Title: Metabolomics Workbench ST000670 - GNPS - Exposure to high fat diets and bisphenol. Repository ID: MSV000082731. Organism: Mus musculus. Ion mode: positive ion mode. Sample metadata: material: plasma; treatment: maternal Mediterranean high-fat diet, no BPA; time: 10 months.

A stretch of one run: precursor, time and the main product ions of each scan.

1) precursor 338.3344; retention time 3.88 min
338.335	75
327.195	34
327.081	32
321.339	11
321.305	42
319.304	45
310.314	100
310.240	30
152.063	13
134.104	10

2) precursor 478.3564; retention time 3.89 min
478.353	4
394.375	5
341.352	11
88.113	100

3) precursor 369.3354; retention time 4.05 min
324.326	100
324.232	12
324.198	18
279.092	12
59.062	7

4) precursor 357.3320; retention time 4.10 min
357.329	100
340.358	4
312.328	35
172.115	12
130.160	65
59.993	3

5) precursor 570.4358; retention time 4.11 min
570.437	100
371.207	12
357.330	4
177.091	68
133.065	8

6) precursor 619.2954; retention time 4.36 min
619.294	30
606.450	100
589.284	5
588.468	5
588.440	10
352.252	6
334.242	5
184.073	7

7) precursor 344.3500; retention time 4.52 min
344.351	100
340.349	33
338.344	27
327.080	9
323.323	6
321.315	8
305.311	2
303.303	3

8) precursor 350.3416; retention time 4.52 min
350.343	34
344.351	100
340.349	11
338.345	13

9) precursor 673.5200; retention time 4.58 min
673.527	100
496.368	5
436.343	31
436.311	53
412.308	5
394.299	32
391.286	23
338.342	6
184.073	73
149.024	14

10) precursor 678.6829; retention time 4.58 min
678.686	87
673.527	66
341.353	42
341.097	12
340.349	100
339.347	90
338.342	39
323.325	14
322.320	9
184.074	18

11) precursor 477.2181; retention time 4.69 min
417.160	100
361.098	19
335.178	27
305.034	6
279.116	15
271.206	11
223.052	8
215.143	6

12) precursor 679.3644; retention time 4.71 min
679.367	100
621.312	13
565.250	5
509.188	23
453.125	11
397.061	3
279.117	5
271.207	2
223.053	5
59.063	10

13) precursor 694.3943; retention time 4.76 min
621.312	100
565.249	8
509.186	12

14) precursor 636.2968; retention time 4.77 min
625.303	4
621.316	7
594.449	100
576.436	7
565.247	53
509.187	41
453.125	11
397.381	7
397.058	5
184.072	14

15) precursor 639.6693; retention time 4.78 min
623.339	17
622.313	100
566.251	55
565.249	12
510.189	50
509.186	26
454.128	16
453.124	11
336.182	13
335.179	10

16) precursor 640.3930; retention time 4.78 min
623.317	100
622.315	7
567.256	18
566.253	6
511.193	19
510.190	16
454.128	5

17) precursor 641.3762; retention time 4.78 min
624.321	100
623.317	25
568.257	12
567.252	10
512.194	11
511.192	23
510.188	9
455.128	7
454.128	4

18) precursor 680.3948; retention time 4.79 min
641.346	9
624.321	100
623.319	9
621.310	71
568.259	17
565.248	9
512.193	21
511.192	18
509.186	15
59.063	27

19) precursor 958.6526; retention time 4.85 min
958.647	88
621.311	65
566.456	6
565.249	6
509.186	6
338.343	100

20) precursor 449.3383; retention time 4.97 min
449.336	36
436.341	52
419.324	8
419.311	14
391.286	100
279.159	8
191.071	6
167.035	21
149.023	68
59.062	66

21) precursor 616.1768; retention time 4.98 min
616.177	100
614.266	1
557.164	13
498.148	1
478.389	18
464.371	1
464.354	1
458.415	12
419.314	1
325.309	4

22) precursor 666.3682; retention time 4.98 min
666.370	100
643.293	93
626.415	4
621.311	37
616.430	4
616.180	24
557.164	5

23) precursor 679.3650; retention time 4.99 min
679.362	100
666.370	69
643.295	40
621.311	40
616.178	12
565.248	4
509.189	5
59.062	18

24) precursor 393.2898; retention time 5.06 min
393.295	11
354.374	100
284.296	11
151.028	9
150.027	13
149.024	16

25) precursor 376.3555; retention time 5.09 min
376.356	100
341.303	4
341.234	3
335.034	3
305.211	5
292.988	12
209.081	4
191.069	3
149.023	22
88.111	3

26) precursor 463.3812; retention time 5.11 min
446.404	10
446.380	28
446.332	5
446.120	4
445.375	4
428.389	100
425.342	12
413.267	8

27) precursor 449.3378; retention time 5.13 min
449.338	40
59.063	100

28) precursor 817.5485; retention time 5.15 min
817.550	42
800.514	5
744.463	10
688.397	29
675.544	100
632.332	14
616.181	8
576.271	7
219.174	9
184.073	46

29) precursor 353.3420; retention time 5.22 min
261.115	100
218.047	19
102.088	4
69.073	58

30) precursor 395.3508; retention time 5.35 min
395.347	100
370.209	3
370.123	3
353.328	3
350.351	5
350.338	5
340.357	54
312.177	4
262.254	7
216.977	6

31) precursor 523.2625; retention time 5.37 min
523.261	100
492.409	8
475.295	10
413.266	25
363.171	6
253.124	6
215.083	8
159.081	54
159.021	12
131.085	11

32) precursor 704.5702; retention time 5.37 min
704.568	100
631.321	12
575.268	9
523.258	53
519.204	7
413.265	5
186.077	12
185.076	16
184.073	37
159.080	7

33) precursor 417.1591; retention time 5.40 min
417.161	49
366.371	100
362.338	11
352.358	20
349.347	23
331.343	8
279.097	6
215.152	4
147.118	5

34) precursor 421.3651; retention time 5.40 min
421.365	58
417.363	16
417.159	44
415.830	6
366.370	100
361.094	5
352.358	25
349.348	12
331.334	5
229.003	5

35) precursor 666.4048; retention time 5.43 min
666.413	8
653.444	10
649.341	6
643.329	30
621.347	100
415.181	6

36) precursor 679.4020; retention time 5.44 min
679.396	100
666.373	12
653.442	8
649.341	4
643.333	10
643.295	4
621.349	77
415.182	3
340.358	9
59.063	10

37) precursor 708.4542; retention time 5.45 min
708.452	31
701.559	100
621.348	4
184.074	29
88.113	6

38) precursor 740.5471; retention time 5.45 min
740.549	100
708.441	55
701.560	34
653.440	3
621.346	5
88.113	12

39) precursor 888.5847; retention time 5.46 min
888.589	36
740.543	100
708.443	12
701.557	17
621.340	7
59.063	4

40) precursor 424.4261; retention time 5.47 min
424.432	37
411.428	74
411.353	9
407.348	13
388.351	8
239.146	17
231.151	29
133.085	7
59.088	13
59.062	100

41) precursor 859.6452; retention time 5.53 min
859.640	37
727.571	25
727.513	4
469.364	14
469.330	5
413.266	100
184.072	7

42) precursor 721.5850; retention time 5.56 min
721.585	37
711.541	100
652.466	35
528.476	23
184.073	19

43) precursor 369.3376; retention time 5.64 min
369.340	100
296.228	20
268.152	25
267.269	44
123.114	8
119.088	12
85.074	23
85.065	32
81.070	7
59.063	9

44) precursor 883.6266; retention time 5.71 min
883.630	100
871.615	82
842.582	50
782.568	5
100.113	4

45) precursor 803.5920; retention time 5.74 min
786.532	26
744.464	6
620.473	6
221.180	17
220.178	77
219.175	100

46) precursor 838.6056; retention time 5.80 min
838.608	21
780.556	100
184.073	14

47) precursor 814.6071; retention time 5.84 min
814.610	21
804.558	54
756.558	100
184.074	26

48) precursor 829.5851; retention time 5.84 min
829.575	42
814.604	12
804.553	7
756.557	100
184.074	40

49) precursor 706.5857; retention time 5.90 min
706.584	64
703.576	21
186.078	6
185.076	8
184.074	100

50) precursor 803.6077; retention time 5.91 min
803.605	73
725.556	100
666.482	40
542.491	29
184.073	30

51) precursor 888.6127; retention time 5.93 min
888.620	18
830.572	100
628.540	28
627.537	50
603.538	13
341.305	5
184.073	14

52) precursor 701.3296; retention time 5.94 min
539.515	7
184.073	100

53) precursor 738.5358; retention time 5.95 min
738.542	100
703.575	2
701.559	7
597.488	17
526.330	1
311.258	2
184.073	25

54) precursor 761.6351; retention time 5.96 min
738.542	79
703.576	100
597.492	17
185.077	5
184.073	63

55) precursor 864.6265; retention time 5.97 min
864.622	13
806.569	100
184.073	22

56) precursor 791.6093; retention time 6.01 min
791.603	100
784.577	4
783.573	25
782.571	88
778.537	8
370.356	8
369.353	9
184.074	72

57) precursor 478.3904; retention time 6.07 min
478.392	21
413.269	100
301.144	11
88.113	74

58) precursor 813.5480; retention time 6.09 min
804.554	100
745.479	35
628.540	7
621.487	45
599.506	9

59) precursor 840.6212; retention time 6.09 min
840.616	25
813.585	14
804.549	5
782.570	100
184.073	17

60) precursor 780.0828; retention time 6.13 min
778.534	67
776.556	13
756.553	32
754.546	9
732.561	7
720.461	12
719.460	7
596.474	16
595.468	14
184.073	100

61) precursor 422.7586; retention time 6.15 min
419.247	7
385.214	9
367.220	28
367.193	100
163.011	10
125.000	10
86.100	5

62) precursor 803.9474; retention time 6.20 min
784.576	36
783.572	100
782.570	73
745.477	37
621.483	37
599.501	4
185.076	7
184.073	83

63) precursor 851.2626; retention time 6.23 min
851.254	100
826.045	11
825.548	20
816.214	13
806.571	15
445.118	11
372.102	12
371.102	16
356.072	15
355.068	22

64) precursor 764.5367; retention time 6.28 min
764.535	93
758.571	11
623.505	61
579.536	100
184.074	20

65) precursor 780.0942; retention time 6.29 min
764.526	76
760.575	53
759.574	82
758.568	56
721.480	38
623.503	75
597.486	34
579.535	100
575.504	9
184.073	48

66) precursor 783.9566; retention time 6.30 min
781.063	5
185.077	25
184.074	100
125.000	5

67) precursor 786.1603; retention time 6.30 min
784.576	9
783.573	48
186.077	16
185.077	31
184.074	100
125.000	4

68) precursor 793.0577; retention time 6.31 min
786.585	100
785.581	49
784.578	4
783.572	4
782.572	8
759.575	7
758.570	6
186.079	5
185.077	7
184.074	43

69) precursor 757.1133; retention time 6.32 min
755.599	4
185.078	6
184.073	100

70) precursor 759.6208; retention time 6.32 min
757.143	20
497.343	4
185.076	35
184.960	8
184.864	4
184.073	100
125.000	9

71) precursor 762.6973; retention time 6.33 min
760.576	74
186.078	23
185.076	37
184.074	100

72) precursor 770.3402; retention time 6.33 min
758.571	4
753.557	5
581.543	46
580.538	12
579.536	100

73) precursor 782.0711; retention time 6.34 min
780.067	13
184.961	6
184.074	100
125.000	5

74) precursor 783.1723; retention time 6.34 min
781.067	6
185.077	18
184.074	100

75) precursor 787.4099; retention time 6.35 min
785.586	100
186.078	9
185.076	21
184.074	72

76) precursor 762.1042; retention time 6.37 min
579.536	100
186.078	23
185.076	28
184.074	71

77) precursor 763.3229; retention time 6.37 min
761.580	100
579.533	24
187.081	5
186.078	19
185.077	20
184.073	45

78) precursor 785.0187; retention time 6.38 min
580.539	4
185.076	11
184.074	100
125.000	4

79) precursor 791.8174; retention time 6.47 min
788.599	61
784.587	29
782.571	30
758.571	48
650.524	36
185.077	12
184.074	100

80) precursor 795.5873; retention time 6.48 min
795.587	12
791.581	11
785.591	5
784.588	19
778.562	14
579.537	100
184.074	7

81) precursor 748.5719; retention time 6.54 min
748.574	44
731.606	100
607.511	10
385.274	45
364.261	16
184.073	68

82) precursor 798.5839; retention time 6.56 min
798.592	100
784.585	22
186.078	1
185.077	4
184.074	32

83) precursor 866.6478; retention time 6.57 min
866.635	20
808.587	100
798.592	30
184.073	16

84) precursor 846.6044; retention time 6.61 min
846.601	90
834.601	100
787.469	4
184.074	37

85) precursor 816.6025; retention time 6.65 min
816.591	99
809.590	100
808.586	11
758.570	32
185.077	6
184.074	62

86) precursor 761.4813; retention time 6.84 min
759.153	12
185.077	31
184.961	4
184.074	100
125.000	5

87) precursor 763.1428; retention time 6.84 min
761.590	32
186.078	10
185.077	25
184.074	100

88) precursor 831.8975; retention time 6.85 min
812.605	9
811.605	41
810.603	40
783.636	29
783.575	100
773.512	23
724.496	6
649.519	26
184.074	49

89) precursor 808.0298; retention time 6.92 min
790.615	100
788.609	22
787.605	57
786.602	38
749.508	10
625.518	8
185.077	6
184.074	48

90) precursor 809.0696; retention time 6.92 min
790.620	12
789.610	5
788.604	25
787.606	41
786.601	43
750.516	11
749.513	27
626.522	11
625.516	20
184.074	100

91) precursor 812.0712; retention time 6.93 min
809.001	4
185.077	27
184.074	100
125.000	5

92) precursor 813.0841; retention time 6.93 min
186.078	11
185.077	25
184.074	100

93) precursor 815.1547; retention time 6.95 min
813.612	100
186.078	11
185.077	13
184.073	36

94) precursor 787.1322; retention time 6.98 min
785.086	8
784.083	4
185.076	19
184.961	6
184.074	100
125.001	10
86.098	4

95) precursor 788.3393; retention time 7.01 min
786.082	9
186.078	15
185.077	37
184.074	100

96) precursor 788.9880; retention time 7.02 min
186.078	10
185.077	27
184.074	100

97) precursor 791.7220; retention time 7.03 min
789.608	14
788.605	100
186.077	12
185.076	17
184.073	47

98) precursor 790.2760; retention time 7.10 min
744.558	49
603.537	100
186.078	14
185.077	15
184.073	43

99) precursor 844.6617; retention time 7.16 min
836.620	14
824.617	60
786.604	100
184.074	28

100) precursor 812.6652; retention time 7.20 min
810.015	12
184.074	100
125.000	5

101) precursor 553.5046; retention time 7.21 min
535.530	100
517.519	9
283.284	5
282.280	5
265.274	40
264.270	39

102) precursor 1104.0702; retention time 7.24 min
1104.068	22
836.619	78
552.536	43
534.526	100
516.517	5
264.269	8
184.074	34

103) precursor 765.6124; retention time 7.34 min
765.612	100
752.560	25
611.542	4
579.536	1
392.292	6
361.274	10
294.315	1
186.077	4
185.077	5
184.073	15

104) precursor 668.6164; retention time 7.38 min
668.618	100
311.296	18
283.264	18

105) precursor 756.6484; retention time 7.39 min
738.627	100
668.622	17
615.565	38
614.563	6
594.584	6
576.573	48
558.563	12
264.269	40

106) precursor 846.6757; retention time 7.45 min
846.668	21
788.618	100
184.073	13

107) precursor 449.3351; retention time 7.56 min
449.339	11
413.266	100
391.281	6
301.141	7
59.062	24

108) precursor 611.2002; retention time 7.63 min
576.509	100
575.505	17
356.072	52
355.071	37
340.294	15
339.290	15
338.278	24
337.275	25
314.278	25
313.275	33

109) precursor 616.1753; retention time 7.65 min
616.179	100
610.543	21
610.186	27
575.508	41
557.167	12
355.072	11
339.290	6
337.274	17
313.275	19
311.258	4

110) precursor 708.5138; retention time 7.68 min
708.515	91
663.456	100
607.394	50
551.330	40
495.268	41
439.205	11

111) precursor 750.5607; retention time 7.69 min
750.560	100
721.506	21
708.513	1
663.454	2
607.392	1
580.539	1
88.113	11

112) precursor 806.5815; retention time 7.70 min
806.569	67
802.633	100
640.622	7
622.612	5
184.073	18

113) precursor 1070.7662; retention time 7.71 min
1070.754	5
813.685	100
813.620	67
680.480	16
663.456	60
607.390	6
184.073	31

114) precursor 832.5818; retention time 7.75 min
832.586	100
824.649	71
799.672	7
773.508	13
649.520	11
184.073	8

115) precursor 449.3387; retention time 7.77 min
449.339	51
436.360	21
436.339	10
419.352	9
413.266	100
391.288	37
301.142	8
167.039	15
149.023	39
59.063	81

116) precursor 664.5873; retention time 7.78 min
664.590	100
646.611	20
608.395	76
580.559	25
562.571	54
562.545	38
552.340	31
496.277	54
391.285	24
264.271	70

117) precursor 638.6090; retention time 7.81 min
638.609	100
621.310	6
603.529	47
565.254	4
341.299	9
340.294	9
339.284	11
338.277	10
311.296	19
283.264	21

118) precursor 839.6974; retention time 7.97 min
839.695	25
832.666	100
832.586	9
184.073	8
